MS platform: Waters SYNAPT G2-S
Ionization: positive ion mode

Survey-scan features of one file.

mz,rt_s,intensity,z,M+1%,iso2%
457.271,631,9.6e3,1,25,11
826.624,641,7.5e3,1,51,16
509.323,642,3.3e4,1,26,10
493.349,642,1.6e4,1,28,6
327.253,642,8.4e3,1,21,-
782.598,645,9.0e3,1,47,8
738.572,648,7.8e3,1,41,12
663.454,686,1.3e4,1,46,10
685.436,686,1.0e4,1,45,12
701.410,686,8.9e3,1,41,15
537.355,699,6.9e4,1,28,11
521.382,699,2.8e4,1,28,-
516.426,699,1.7e4,1,34,-
355.285,699,1.1e4,1,25,-
522.597,729,1.1e4,1,40,7
565.387,781,1.5e4,1,32,15
549.413,781,9.9e3,1,38,6
792.590,782,2.4e4,1,50,12
214.918,786,2.7e4,-,-,-
139.989,786,1.2e4,-,-,-
1036.735,789,1.0e4,-,-,-
1097.662,789,1.0e4,-,-,-
1040.295,789,1.0e4,-,-,-
1097.838,789,9.2e3,-,-,-
1170.204,789,8.7e3,-,-,-
1169.264,789,8.4e3,-,-,-
1036.682,789,8.2e3,-,-,-
1100.422,789,8.1e3,-,-,-
1097.897,789,8.0e3,-,-,-
1040.625,789,7.8e3,-,-,-
1181.897,789,7.8e3,-,-,-
985.381,790,4.0e4,-,-,-
1101.541,790,3.9e4,-,-,-
985.687,790,3.9e4,-,-,-
1100.709,790,3.5e4,-,-,-
1101.601,790,3.5e4,-,-,-
982.161,790,3.4e4,-,-,-
1101.669,790,3.3e4,-,-,-
985.597,790,3.0e4,-,-,-
1097.716,790,2.9e4,-,-,-
984.798,790,2.8e4,1,24,-
985.172,790,2.6e4,-,-,-
1101.478,790,2.6e4,-,-,-
1040.348,790,2.4e4,-,-,-
1101.308,790,2.4e4,-,-,-
1039.456,790,2.3e4,1,42,-
982.597,790,2.2e4,-,-,-
1040.403,790,2.2e4,-,-,-
1050.351,790,2.1e4,-,-,-
1050.801,790,2.0e4,-,-,-
982.275,790,1.9e4,-,-,-
1097.540,790,1.9e4,-,-,-
984.852,790,1.9e4,1,23,-
1036.846,790,1.8e4,-,-,-
985.067,790,1.6e4,-,-,-
1100.955,790,1.5e4,-,-,-
1098.012,790,1.5e4,-,-,-
1036.456,790,1.3e4,3,107,-
995.381,790,1.2e4,-,-,-
1050.574,790,1.1e4,-,-,-
1039.285,790,1.1e4,2,107,-
1100.004,790,9.7e3,-,-,-
1039.408,790,9.4e3,3,229,-
985.016,790,9.4e3,1,30,-
985.537,790,8.9e3,-,-,-
995.339,790,8.4e3,-,-,-
984.909,790,8.3e3,-,-,-
982.432,790,8.2e3,-,-,-
1166.517,790,7.6e3,-,-,-
1170.525,792,5.1e4,-,-,-
1166.147,792,4.2e4,-,-,-
1170.451,792,3.6e4,-,-,-
1040.170,792,2.8e4,-,-,-
1182.012,792,1.7e4,-,-,-
1170.264,792,1.6e4,-,-,-
1181.767,792,1.6e4,-,-,-
1169.137,792,1.3e4,2,202,-
1169.385,792,1.3e4,1,60,-
1166.012,792,1.2e4,-,-,-
1166.072,792,1.1e4,2,95,-
1165.942,792,1.1e4,-,-,-
1166.641,792,1.1e4,-,-,-
1101.368,792,1.0e4,-,-,-
1100.664,792,9.7e3,-,-,-
1100.601,792,9.7e3,-,-,-
1097.476,793,3.2e4,-,-,-
1100.544,793,3.0e4,-,-,-
1097.604,793,2.3e4,-,-,-
1112.381,793,2.0e4,-,-,-
1097.955,793,1.4e4,-,-,-
1036.904,793,1.4e4,-,-,-
1101.245,793,1.2e4,-,-,-
1112.198,793,8.6e3,-,-,-
1039.174,793,8.2e3,3,237,-
1100.827,793,7.6e3,-,-,-
1112.129,794,2.0e4,-,-,-
113.964,797,1.5e4,-,-,-
